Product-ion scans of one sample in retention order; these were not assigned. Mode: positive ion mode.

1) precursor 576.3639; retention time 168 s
Tall, above 20% of base peak: [178.136 183.151 211.145 223.156 251.150 326.210]
Medium, 5-20%: [110.072 224.159 229.158 252.156]

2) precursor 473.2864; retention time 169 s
Tall, above 20% of base peak: [217.133 229.156 247.050]
Medium, 5-20%: [70.066 120.086 211.138 218.141 230.158 245.131 376.214]

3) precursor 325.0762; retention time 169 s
Tall, above 20% of base peak: [172.045 180.048 190.036]
Medium, 5-20%: [126.036 146.027 147.023 159.037 160.060 191.035 222.002]

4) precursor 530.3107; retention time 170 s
Tall, above 20% of base peak: [155.083 229.157]
Medium, 5-20%: [127.089 230.160 284.140]
Short, below 5%: [70.066 120.084 183.150 274.157 302.151]

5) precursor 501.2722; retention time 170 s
Tall, above 20% of base peak: [213.090 230.116 337.222]
Medium, 5-20%: [136.078 155.084 183.152 217.134 231.121 233.131 301.194]

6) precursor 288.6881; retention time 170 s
Tall, above 20% of base peak: [110.073 178.136 223.157 251.153]
Medium, 5-20%: [70.064 95.063 116.072 206.133 224.150 235.148]

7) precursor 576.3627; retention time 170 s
Tall, above 20% of base peak: [110.075 178.136 183.150 211.146 223.158 229.156 251.153 326.211]
Medium, 5-20%: [217.136 327.211]

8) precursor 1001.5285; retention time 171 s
Tall, above 20% of base peak: [155.080 183.150 230.116 261.122 337.228 338.229 365.217 594.326 595.329]
Medium, 5-20%: [233.128]

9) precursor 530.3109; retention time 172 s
Tall, above 20% of base peak: [155.083 229.158]
Medium, 5-20%: [127.089 230.160]
Short, below 5%: [156.087 183.150 217.135 274.158 284.143 302.151]

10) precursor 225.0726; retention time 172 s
Tall, above 20% of base peak: [179.063 207.058]
Medium, 5-20%: [152.051 153.049 180.065 197.069 208.062 225.070]
Short, below 5%: [181.077 182.074]

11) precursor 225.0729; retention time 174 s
Tall, above 20% of base peak: [179.062 207.056]
Medium, 5-20%: [152.049 153.049 180.064 197.074 208.056]
Short, below 5%: [171.059]

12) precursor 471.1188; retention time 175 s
Tall, above 20% of base peak: [229.156 246.063 247.050]
Medium, 5-20%: [180.135 190.073 192.108 217.133 248.053 266.116 297.136]

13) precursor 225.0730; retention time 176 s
Tall, above 20% of base peak: [179.063 207.057]
Medium, 5-20%: [152.052 153.049 180.064 208.061]
Short, below 5%: [170.061 171.059 197.072]

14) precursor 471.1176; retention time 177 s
Tall, above 20% of base peak: [247.050]
Medium, 5-20%: [70.054 169.136 204.047 212.101 213.124 227.108 246.058 277.104 313.128]

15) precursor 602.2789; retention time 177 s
Tall, above 20% of base peak: [167.080 217.139 245.130 340.141 360.198]
Medium, 5-20%: [215.088 218.144 243.083 263.146 341.147]

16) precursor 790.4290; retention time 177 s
Tall, above 20% of base peak: [229.157 286.179 383.231 384.236 790.421]
Medium, 5-20%: [120.083 136.076 233.128 261.128 530.286]

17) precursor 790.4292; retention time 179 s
Tall, above 20% of base peak: [229.156 233.130 261.125 286.176 383.231 530.297 790.420]
Medium, 5-20%: [217.133 245.130 384.236]

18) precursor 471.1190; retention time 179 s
Tall, above 20% of base peak: [246.064 247.051 248.052]
Medium, 5-20%: [147.077 197.123 204.111 226.120 229.159 261.149 370.094]

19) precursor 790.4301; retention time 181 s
Tall, above 20% of base peak: [229.157 233.129 261.126 286.177 383.230 384.234 790.420]
Medium, 5-20%: [155.084 408.191 530.298]

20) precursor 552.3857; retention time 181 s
Tall, above 20% of base peak: [183.149 211.146 229.159]
Medium, 5-20%: [70.068 98.064 184.153 230.171 306.220 342.233 421.284]

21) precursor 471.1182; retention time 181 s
Tall, above 20% of base peak: [247.050]
Medium, 5-20%: [72.986 245.137 246.066 246.146 248.051 251.141 284.183 310.164 378.145]

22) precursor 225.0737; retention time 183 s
Tall, above 20% of base peak: [179.062 207.057]
Medium, 5-20%: [152.047 171.057 180.061 181.078 197.076]
Short, below 5%: [153.044 170.067 208.060]

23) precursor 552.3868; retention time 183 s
Tall, above 20% of base peak: [183.151 211.145 229.158]
Medium, 5-20%: [70.065 230.161 324.232 439.291]
Short, below 5%: [234.184 306.222 342.242]

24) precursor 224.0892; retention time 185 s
Tall, above 20% of base peak: [179.063 207.058]
Medium, 5-20%: [152.052 153.050 180.066 181.076 197.072 208.063]
Short, below 5%: [129.045 224.088]

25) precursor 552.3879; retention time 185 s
Tall, above 20% of base peak: [183.150 211.147 229.157 230.154]
Medium, 5-20%: [296.159 309.166 324.236 325.270 421.318 428.941]

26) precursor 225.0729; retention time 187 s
Tall, above 20% of base peak: [179.062 207.058]
Medium, 5-20%: [152.052 153.046 180.065 197.071 208.061]
Short, below 5%: [129.045]

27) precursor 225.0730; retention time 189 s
Tall, above 20% of base peak: [179.062 207.059]
Medium, 5-20%: [152.053 180.062 208.060]
Short, below 5%: [170.061 197.074]

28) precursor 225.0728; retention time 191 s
Tall, above 20% of base peak: [179.062 180.065 207.057]
Medium, 5-20%: [152.052 197.072 208.060 225.071]

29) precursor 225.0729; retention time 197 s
Tall, above 20% of base peak: [179.062 207.057]
Medium, 5-20%: [152.049 153.046 180.063 208.059]
Short, below 5%: [170.060 171.058 197.071]

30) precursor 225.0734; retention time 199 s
Tall, above 20% of base peak: [179.063 207.057]
Medium, 5-20%: [152.050 180.065 208.060]
Short, below 5%: [153.046 170.062 197.074]

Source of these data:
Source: Pseudomonas aeruginosa
Mass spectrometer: microTOF LC
Preparation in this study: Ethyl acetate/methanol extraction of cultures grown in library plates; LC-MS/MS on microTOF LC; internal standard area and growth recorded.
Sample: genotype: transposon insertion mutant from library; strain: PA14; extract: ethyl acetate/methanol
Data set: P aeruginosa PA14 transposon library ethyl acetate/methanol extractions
